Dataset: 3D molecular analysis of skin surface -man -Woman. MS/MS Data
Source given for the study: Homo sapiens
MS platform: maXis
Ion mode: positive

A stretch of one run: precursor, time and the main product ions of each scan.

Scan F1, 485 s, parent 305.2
(305.2, 100)
(305.2, 54)
(250.2, 35)
(194.1, 31)
(75.6, 4)

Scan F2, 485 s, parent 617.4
(617.4, 100)
(617.1, 36)
(116.3, 32)
(217.1, 27)
(341.2, 27)
(360.2, 27)
(615.4, 27)
(617.3, 27)
(472.2, 24)
(617.1, 23)
(479.3, 22)
(614.4, 22)
(463.2, 20)

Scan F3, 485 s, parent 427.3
(427.3, 100)
(306.1, 35)
(425.2, 32)
(322.3, 30)
(404.7, 30)
(226.9, 29)
(315.2, 28)
(425.2, 28)
(276.6, 27)
(159.0, 26)
(175.0, 26)
(167.3, 25)
(425.3, 23)
(229.3, 19)
(427.7, 12)

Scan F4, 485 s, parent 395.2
(393.3, 100)
(327.2, 89)
(395.2, 39)
(286.9, 37)
(331.2, 28)
(176.5, 27)
(326.7, 27)
(395.3, 26)
(336.2, 24)
(94.1, 23)
(395.3, 23)
(393.2, 22)
(324.6, 22)
(184.2, 21)
(92.7, 21)
(327.8, 21)
(258.5, 20)
(337.2, 18)
(354.3, 16)
(127.2, 16)
(328.2, 16)
(329.5, 13)
(395.3, 13)
(394.9, 12)
(310.2, 11)
(393.7, 9)
(129.2, 7)
(393.6, 7)

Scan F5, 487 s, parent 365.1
(365.1, 100)
(230.4, 22)
(335.6, 20)
(227.0, 19)
(317.9, 18)
(249.2, 16)
(339.2, 16)
(243.1, 15)
(297.2, 15)
(200.1, 14)
(289.5, 14)
(336.0, 14)
(85.0, 13)
(321.2, 12)
(224.3, 12)
(311.8, 11)
(88.2, 10)
(363.3, 6)
(89.7, 6)
(365.0, 4)
(233.6, 3)

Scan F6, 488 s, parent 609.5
(327.2, 100)
(328.2, 16)
(329.2, 14)
(269.2, 12)
(159.6, 11)
(293.5, 10)
(256.6, 10)
(346.2, 10)
(301.2, 9)
(387.1, 9)
(607.4, 9)
(147.1, 8)
(228.1, 8)
(120.3, 8)
(76.8, 7)
(367.2, 6)
(245.5, 6)
(289.1, 6)
(274.0, 5)
(198.7, 5)
(209.1, 4)

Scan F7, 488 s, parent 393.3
(393.3, 100)
(327.2, 68)
(328.2, 33)
(349.3, 31)
(210.6, 28)
(323.2, 27)
(140.5, 26)
(391.2, 25)
(328.2, 22)
(164.4, 20)
(173.8, 20)
(326.9, 19)
(302.7, 18)
(393.1, 17)
(393.5, 14)
(353.3, 13)
(327.0, 8)

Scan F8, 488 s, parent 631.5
(631.5, 100)
(327.2, 40)
(106.6, 35)
(226.9, 32)
(140.0, 30)
(328.2, 30)
(329.2, 26)
(614.6, 24)
(78.3, 23)
(430.9, 19)
(629.4, 19)
(340.8, 19)
(362.9, 19)
(288.9, 14)
(566.9, 14)
(631.6, 5)

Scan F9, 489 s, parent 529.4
(529.4, 100)
(463.2, 41)
(156.5, 20)
(526.3, 20)
(498.8, 17)
(227.0, 15)
(397.2, 15)
(327.2, 14)
(520.0, 14)
(263.3, 14)
(324.7, 14)
(113.2, 13)
(463.0, 13)
(510.7, 13)
(189.6, 12)
(526.8, 12)
(529.0, 12)
(395.2, 11)
(494.2, 10)
(331.2, 9)
(465.2, 9)
(463.1, 9)
(503.8, 9)
(526.4, 7)
(527.3, 7)
(520.9, 3)
(517.8, 3)

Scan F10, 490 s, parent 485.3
(485.3, 100)
(403.4, 17)
(410.0, 16)
(483.8, 16)
(216.9, 15)
(438.6, 14)
(283.9, 14)
(438.7, 14)
(440.4, 12)
(485.3, 8)
(327.8, 7)
(385.0, 5)

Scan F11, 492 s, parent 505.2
(437.2, 100)
(438.2, 39)
(436.8, 25)
(231.6, 22)
(175.1, 21)
(439.5, 20)
(505.2, 18)
(223.8, 17)
(437.2, 17)
(439.2, 17)
(464.2, 16)
(505.3, 16)
(395.2, 14)
(439.4, 5)

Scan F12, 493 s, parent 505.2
(437.2, 100)
(438.2, 27)
(439.2, 20)
(440.3, 17)
(381.3, 16)
(505.2, 15)
(350.8, 15)
(122.4, 14)
(505.4, 12)
(439.3, 11)
(99.0, 10)
(153.0, 9)
(355.6, 9)
(455.2, 9)
(382.3, 9)
(422.7, 9)
(437.4, 8)
(440.8, 8)
(489.2, 8)
(440.5, 7)
(503.4, 7)
(440.9, 6)
(394.1, 5)
(440.0, 5)
(441.8, 5)
(437.9, 4)

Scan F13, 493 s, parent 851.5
(851.5, 100)
(437.2, 91)
(439.2, 17)
(851.6, 14)
(438.2, 14)
(808.0, 13)
(373.6, 13)
(367.4, 12)
(461.1, 12)
(851.6, 11)
(250.9, 11)
(159.0, 11)
(536.9, 11)
(136.6, 10)
(439.2, 10)
(777.2, 9)
(154.9, 9)
(435.2, 9)
(444.9, 8)
(839.5, 8)
(427.6, 8)
(443.1, 8)
(433.1, 7)
(788.1, 7)
(851.4, 7)
(851.8, 7)
(362.9, 7)
(430.9, 7)

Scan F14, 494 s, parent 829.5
(437.2, 100)
(438.2, 50)
(439.2, 41)
(348.6, 13)
(440.2, 13)
(203.7, 13)
(446.6, 12)
(318.9, 11)
(440.2, 11)
(442.8, 10)
(499.2, 10)
(473.3, 10)
(279.6, 10)
(431.3, 9)
(659.2, 9)
(827.5, 9)
(397.4, 9)
(430.9, 9)
(763.5, 9)
(812.5, 9)
(829.5, 9)
(426.4, 8)
(566.9, 8)
(699.2, 8)
(436.7, 8)
(709.2, 8)
(801.1, 8)
(171.5, 7)

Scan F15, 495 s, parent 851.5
(437.2, 100)
(851.5, 64)
(438.2, 44)
(438.2, 16)
(333.2, 12)
(615.2, 12)
(180.4, 11)
(592.2, 11)
(315.2, 10)
(305.3, 9)
(545.2, 9)
(591.6, 9)
(726.7, 9)
(804.5, 9)
(275.0, 8)
(329.2, 8)
(495.2, 8)
(447.9, 8)
(439.6, 8)
(356.2, 7)
(439.2, 7)
(848.4, 7)
(168.3, 7)
(783.4, 7)
(439.5, 7)
(216.9, 7)
(436.1, 7)
(530.6, 7)

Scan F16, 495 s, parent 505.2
(437.2, 100)
(438.2, 25)
(439.2, 17)
(505.2, 11)
(389.9, 8)
(472.2, 8)
(505.4, 8)
(139.6, 7)
(178.3, 7)
(392.8, 7)
(424.0, 7)
(438.9, 7)
(449.2, 7)
(388.9, 6)
(333.2, 6)
(323.7, 6)
(399.6, 6)
(440.2, 6)
(143.7, 5)
(349.2, 5)
(437.4, 5)
(502.3, 4)
(317.9, 4)

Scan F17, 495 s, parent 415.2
(149.0, 100)
(415.2, 77)
(190.1, 21)
(138.5, 18)
(141.2, 17)
(393.3, 17)
(413.3, 17)
(415.1, 17)
(306.3, 16)
(151.0, 15)
(396.5, 5)

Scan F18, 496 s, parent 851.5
(851.5, 100)
(437.2, 83)
(438.2, 31)
(439.2, 11)
(851.6, 10)
(172.0, 9)
(419.4, 9)
(510.1, 9)
(658.6, 9)
(231.2, 9)
(278.2, 9)
(401.7, 9)
(848.5, 8)
(440.2, 8)
(508.4, 8)
(343.7, 8)
(379.2, 8)
(455.2, 8)
(552.5, 8)
(575.3, 7)
(847.8, 7)
(382.5, 7)
(578.8, 7)
(849.5, 7)
(198.1, 7)
(321.2, 6)
(439.6, 6)
(441.0, 6)

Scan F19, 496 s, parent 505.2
(437.2, 100)
(438.2, 34)
(505.2, 18)
(437.4, 11)
(503.3, 10)
(252.4, 10)
(415.1, 10)
(440.2, 9)
(216.9, 7)
(439.2, 7)
(478.3, 7)
(499.1, 6)
(437.4, 6)
(94.3, 6)
(326.1, 5)
(281.3, 5)
(439.4, 4)

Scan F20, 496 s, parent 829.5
(437.2, 100)
(438.2, 28)
(439.2, 11)
(593.8, 11)
(252.9, 10)
(395.6, 10)
(437.1, 10)
(419.3, 10)
(170.0, 9)
(226.9, 9)
(437.1, 9)
(335.0, 9)
(418.3, 9)
(439.0, 8)
(441.2, 8)
(764.5, 8)
(275.0, 8)
(416.3, 8)
(415.3, 7)
(763.5, 7)
(829.1, 7)
(472.9, 7)
(756.6, 7)
(510.8, 7)
(765.5, 7)
(231.5, 7)
(436.2, 7)
(438.0, 7)

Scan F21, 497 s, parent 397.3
(397.3, 100)
(283.3, 30)
(322.3, 29)
(395.2, 21)
(269.4, 19)
(321.3, 18)
(307.0, 13)

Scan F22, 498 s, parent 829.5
(437.2, 100)
(439.2, 32)
(438.2, 19)
(369.2, 12)
(558.9, 12)
(441.3, 11)
(658.4, 11)
(153.9, 10)
(235.9, 10)
(437.7, 10)
(109.7, 10)
(286.5, 10)
(417.3, 10)
(438.9, 8)
(764.5, 8)
(153.0, 8)
(365.1, 8)
(239.6, 8)
(376.5, 8)
(551.4, 8)
(829.5, 8)
(438.1, 7)
(827.5, 7)
(441.0, 7)
(315.4, 7)
(441.1, 7)
(663.2, 6)
(100.0, 6)

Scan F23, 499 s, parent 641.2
(573.2, 100)
(438.2, 54)
(505.2, 51)
(437.2, 46)
(574.2, 39)
(203.6, 26)
(607.4, 26)
(439.2, 24)
(249.1, 20)
(506.2, 19)
(599.1, 19)
(617.1, 19)
(424.9, 19)
(266.2, 18)
(573.3, 18)
(277.1, 17)
(505.3, 14)
(518.7, 14)
(440.9, 12)
(556.5, 11)
(575.2, 10)
(134.9, 8)
(358.3, 8)
(573.3, 8)
(204.2, 5)

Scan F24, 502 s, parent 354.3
(354.3, 100)
(331.3, 40)
(143.1, 21)
(296.3, 20)
(246.1, 19)
(101.0, 18)
(331.8, 18)
(313.2, 17)
(313.3, 17)
(333.3, 17)
(129.1, 15)
(354.4, 14)
(315.2, 13)
(284.8, 12)
(164.9, 11)
(182.6, 10)
(313.6, 7)
(354.6, 7)
(332.4, 7)
(297.2, 6)
(215.0, 5)
(314.6, 4)

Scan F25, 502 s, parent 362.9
(227.0, 100)
(159.0, 51)
(193.1, 46)
(321.3, 45)
(121.4, 42)
(315.1, 42)
(195.1, 41)
(103.9, 38)
(294.9, 38)
(347.3, 38)
(228.0, 33)
(363.3, 31)
(363.3, 25)
(319.3, 18)
(363.2, 16)
(262.1, 11)

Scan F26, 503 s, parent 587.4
(587.4, 100)
(437.2, 26)
(365.8, 25)
(227.0, 23)
(544.2, 22)
(532.0, 21)
(453.2, 20)
(521.2, 19)
(584.4, 19)
(585.2, 18)
(587.5, 18)
(133.1, 17)
(587.7, 17)
(522.2, 16)
(585.3, 16)
(177.1, 16)
(587.2, 16)
(587.3, 15)
(438.2, 14)
(522.2, 14)
(584.5, 13)
(585.3, 13)
(250.7, 12)
(184.1, 12)
(362.9, 12)
(404.9, 11)
(422.0, 11)
(423.9, 11)

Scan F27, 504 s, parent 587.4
(587.4, 100)
(154.0, 29)
(453.2, 29)
(585.3, 28)
(587.2, 28)
(227.3, 27)
(457.4, 24)
(514.9, 24)
(167.7, 22)
(277.2, 22)
(544.5, 22)
(437.2, 20)
(474.2, 20)
(436.6, 18)
(585.8, 16)
(576.9, 14)
(84.9, 11)
(545.2, 9)
(473.3, 9)
(568.3, 6)
(585.4, 5)

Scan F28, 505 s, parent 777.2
(573.2, 100)
(437.2, 98)
(709.2, 65)
(702.8, 52)
(574.2, 46)
(775.5, 46)
(235.1, 38)
(439.2, 35)
(334.9, 34)
(506.2, 34)
(438.2, 33)
(471.3, 32)
(575.2, 32)
(217.9, 30)
(505.2, 30)
(437.0, 29)
(642.2, 29)
(746.5, 29)
(381.3, 27)
(641.2, 27)
(520.9, 26)
(639.2, 25)
(714.0, 24)
(710.2, 22)
(777.2, 22)
(775.4, 21)
(710.5, 19)
(304.0, 14)

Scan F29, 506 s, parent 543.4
(543.4, 100)
(407.0, 24)
(487.6, 20)
(541.0, 19)
(514.6, 17)
(286.9, 16)
(306.3, 16)
(336.9, 16)
(437.2, 16)
(541.3, 15)
(339.8, 15)
(413.9, 13)
(409.1, 12)
(534.1, 11)
(543.2, 10)
(438.2, 9)
(540.7, 8)
(316.3, 3)
(474.1, 3)

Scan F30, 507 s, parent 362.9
(159.0, 100)
(361.3, 88)
(363.2, 79)
(227.0, 71)
(110.4, 44)
(227.6, 43)
(361.1, 42)
(361.2, 42)
(340.0, 41)
(361.3, 39)
(363.2, 36)
(227.9, 33)
(363.2, 32)
(350.8, 31)
(361.2, 31)
(251.0, 30)
(223.7, 27)
(220.9, 25)
(227.1, 12)
(294.9, 12)
(229.0, 7)

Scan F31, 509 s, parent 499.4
(499.4, 100)
(227.0, 67)
(227.9, 25)
(362.9, 17)
(499.4, 17)
(269.1, 15)
(388.8, 15)
(80.5, 14)
(433.2, 14)
(163.2, 13)
(394.4, 13)
(438.2, 13)
(386.8, 12)
(496.3, 12)
(227.6, 11)
(337.1, 11)
(339.7, 11)
(294.9, 11)
(326.8, 10)
(430.9, 10)
(329.1, 9)
(450.2, 9)
(363.9, 9)
(156.6, 8)
(228.7, 8)
(387.3, 8)
(366.9, 8)
(434.4, 8)

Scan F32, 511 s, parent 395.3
(395.3, 100)
(395.2, 12)
(283.1, 11)
(96.5, 10)
(353.3, 9)
(275.0, 9)
(274.9, 8)
(77.9, 8)
(75.7, 8)
(308.5, 7)
(339.2, 7)
(393.2, 7)
(395.4, 7)
(323.8, 7)
(393.3, 7)
(365.7, 6)
(395.0, 6)
(354.8, 5)
(332.7, 5)
(354.3, 5)
(392.3, 4)
(333.3, 4)
(395.2, 4)
(332.4, 4)
(76.0, 3)
(312.2, 2)
(331.1, 2)

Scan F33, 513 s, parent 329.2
(329.2, 100)
(286.3, 15)
(327.3, 15)
(267.3, 13)
(300.3, 13)
(268.3, 13)
(224.8, 13)
(285.3, 13)
(327.2, 12)
(86.3, 12)
(106.7, 12)
(143.2, 10)
(185.4, 9)
(299.0, 7)
(124.2, 4)

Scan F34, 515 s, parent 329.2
(329.2, 100)
(286.3, 20)
(126.0, 16)
(327.2, 15)
(256.3, 13)
(308.5, 13)
(205.1, 12)
(268.3, 11)
(235.6, 8)
(267.3, 5)
(202.5, 2)

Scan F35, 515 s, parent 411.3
(411.3, 100)
(277.2, 33)
(263.1, 28)
(99.8, 27)
(139.3, 25)
(263.9, 25)
(411.4, 24)
(135.1, 23)
(149.0, 23)
(148.1, 20)
(411.5, 17)
(154.9, 14)
(409.2, 14)
(185.0, 11)
(409.2, 9)

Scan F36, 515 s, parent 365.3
(365.1, 100)
(365.3, 43)
(226.9, 33)
(252.9, 30)
(84.8, 27)
(363.2, 25)
(159.0, 23)
(363.2, 21)
(87.5, 16)
(86.6, 15)
(360.6, 15)
(85.8, 9)
(152.3, 8)

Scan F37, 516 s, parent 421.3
(421.3, 100)
(392.8, 10)
(421.4, 10)
(84.6, 10)
(155.0, 10)
(227.0, 10)
(172.2, 10)
(292.9, 9)
(341.2, 9)
(97.0, 8)
(382.3, 8)
(99.0, 8)
(382.2, 7)
(359.2, 6)
(209.2, 6)
(380.3, 5)
(218.1, 5)
(380.9, 5)
(105.6, 5)
(419.8, 5)
(146.0, 4)
(285.2, 4)
(417.3, 3)
(380.5, 3)
(383.3, 3)
(382.1, 3)
(381.4, 2)
(125.9, 2)

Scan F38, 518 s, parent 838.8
(227.0, 100)
(702.9, 64)
(159.0, 32)
(634.9, 31)
(709.9, 31)
(566.9, 31)
(253.0, 30)
(362.9, 30)
(492.3, 29)
(826.1, 26)
(498.9, 26)
(639.3, 26)
(393.8, 24)
(566.9, 24)
(430.9, 21)
(626.8, 20)
(231.9, 20)
(255.2, 19)
(473.0, 19)
(418.7, 19)
(778.8, 19)
(636.9, 17)
(184.9, 16)
(301.2, 16)
(642.6, 15)
(586.9, 14)
(377.5, 12)
(364.1, 12)

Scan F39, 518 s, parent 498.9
(227.0, 100)
(441.3, 27)
(497.4, 27)
(213.6, 26)
(144.0, 24)
(132.0, 23)
(350.3, 23)
(79.4, 22)
(330.3, 22)
(362.9, 22)
(384.1, 22)
(430.9, 22)
(227.1, 22)
(294.9, 20)
(394.3, 20)
(363.9, 20)
(227.4, 19)
(229.0, 18)
(320.9, 18)
(437.2, 17)
(89.8, 8)

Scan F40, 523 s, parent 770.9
(498.9, 100)
(430.9, 95)
(226.9, 92)
(362.9, 55)
(566.9, 45)
(258.0, 37)
(159.0, 37)
(634.9, 37)
(702.9, 36)
(567.9, 33)
(566.9, 32)
(431.8, 30)
(407.5, 28)
(768.8, 28)
(134.0, 27)
(364.9, 27)
(556.8, 27)
(363.0, 27)
(407.0, 27)
(368.1, 26)
(483.3, 25)
(609.9, 25)
(345.9, 24)
(137.6, 23)
(491.2, 22)
(656.0, 22)
(455.9, 21)
(364.8, 21)

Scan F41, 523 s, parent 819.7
(421.3, 100)
(422.3, 47)
(430.9, 31)
(682.6, 31)
(156.9, 30)
(227.0, 27)
(461.0, 27)
(271.9, 25)
(621.9, 25)
(817.6, 25)
(329.2, 22)
(577.5, 22)
(719.9, 22)
(92.0, 21)
(308.1, 21)
(159.0, 20)
(242.9, 20)
(337.6, 20)
(272.9, 20)
(463.3, 20)
(566.9, 19)
(608.9, 19)
(795.3, 18)
(416.3, 18)
(596.8, 18)
(350.9, 17)
(440.9, 16)
(445.2, 16)

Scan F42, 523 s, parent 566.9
(226.9, 100)
(362.9, 72)
(194.5, 38)
(438.2, 36)
(294.9, 28)
(121.0, 26)
(432.9, 20)
(565.4, 20)
(430.9, 18)
(319.2, 17)
(498.9, 15)
(565.3, 15)
(227.9, 9)
(363.1, 6)

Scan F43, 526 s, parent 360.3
(360.3, 100)
(227.0, 55)
(159.0, 17)
(128.9, 15)
(333.4, 13)
(358.4, 13)
(289.4, 12)
(322.3, 11)
(248.7, 10)
(298.8, 9)
(128.2, 8)
(276.9, 7)
(360.7, 7)
(278.1, 6)
(184.8, 4)
(360.5, 3)

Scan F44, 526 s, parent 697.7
(360.3, 100)
(361.3, 43)
(353.9, 14)
(430.9, 11)
(226.9, 10)
(365.1, 9)
(283.1, 8)
(215.1, 8)
(216.1, 8)
(652.6, 8)
(296.8, 8)
(697.7, 7)
(328.6, 7)
(682.2, 7)
(692.8, 7)
(232.7, 7)
(299.2, 7)
(154.2, 6)
(424.9, 6)
(566.9, 6)
(356.8, 6)
(361.6, 6)
(498.9, 6)
(157.1, 6)
(388.1, 6)
(321.5, 5)
(362.3, 5)
(296.2, 5)

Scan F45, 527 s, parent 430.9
(227.0, 100)
(362.9, 44)
(294.9, 32)
(228.0, 22)
(295.0, 19)
(119.6, 18)
(429.3, 18)
(408.7, 17)
(168.6, 16)
(159.0, 15)
(428.3, 15)
(431.2, 15)
(216.9, 14)
(258.3, 13)
(306.6, 13)
(352.8, 13)
(361.3, 13)
(392.8, 13)
(292.9, 12)
(430.9, 12)
(281.1, 12)
(430.9, 12)
(293.0, 11)
(319.7, 11)
(429.2, 9)
(431.2, 9)
(363.3, 7)
(382.3, 7)

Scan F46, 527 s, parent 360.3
(360.3, 100)
(226.9, 29)
(96.4, 15)
(159.0, 12)
(360.4, 12)
(238.4, 11)
(246.8, 11)
(77.2, 10)
(92.0, 10)
(153.1, 9)
(172.7, 9)
(254.8, 8)
(267.3, 7)
(259.0, 7)
(338.1, 7)
(292.0, 6)
(360.4, 4)
(227.0, 3)
(227.9, 3)
(228.1, 3)
(360.6, 3)
(317.2, 3)
(228.6, 2)

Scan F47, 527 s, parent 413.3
(413.3, 100)
(105.9, 31)
(411.3, 28)
(309.7, 25)
(411.3, 24)
(305.9, 23)
(98.3, 23)
(370.2, 19)
(234.9, 17)
(242.9, 17)
(301.2, 16)
(302.4, 16)
(371.1, 15)
(411.5, 10)
(407.8, 7)

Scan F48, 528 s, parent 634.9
(226.9, 100)
(498.9, 76)
(362.9, 38)
(566.9, 38)
(297.2, 32)
(159.0, 31)
(631.5, 29)
(79.4, 26)
(167.1, 26)
(93.3, 25)
(556.9, 24)
(280.0, 23)
(247.1, 23)
(499.9, 23)
(160.0, 22)
(228.0, 22)
(298.2, 22)
(162.0, 22)
(155.9, 21)
(294.9, 21)
(365.1, 21)
(311.3, 21)
(539.9, 21)
(632.4, 21)
(430.9, 20)
(631.4, 20)
(150.5, 19)
(227.4, 19)

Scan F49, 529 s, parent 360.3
(360.3, 100)
(159.0, 36)
(337.8, 16)
(227.0, 14)
(298.6, 12)
(143.6, 12)
(249.2, 10)
(259.0, 10)
(263.5, 9)
(321.8, 9)
(358.1, 9)
(95.0, 8)
(295.0, 8)
(227.7, 4)
(227.1, 4)
(358.4, 3)
(227.0, 2)

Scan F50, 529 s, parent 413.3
(413.3, 100)
(203.7, 42)
(371.2, 29)
(411.3, 28)
(198.2, 27)
(405.8, 27)
(413.3, 27)
(301.1, 24)
(247.0, 23)
(161.5, 22)
(410.3, 21)
(94.2, 19)
(181.2, 15)
(291.2, 15)
(254.9, 3)

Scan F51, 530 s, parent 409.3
(409.3, 100)
(243.1, 33)
(184.8, 30)
(228.0, 27)
(295.0, 27)
(194.7, 27)
(245.1, 26)
(304.1, 24)
(409.2, 24)
(409.3, 24)
(227.0, 23)
(295.0, 22)
(266.9, 20)
(236.2, 19)
(297.1, 19)
(407.2, 19)
(407.2, 18)
(405.3, 11)
(376.6, 4)
(409.7, 4)
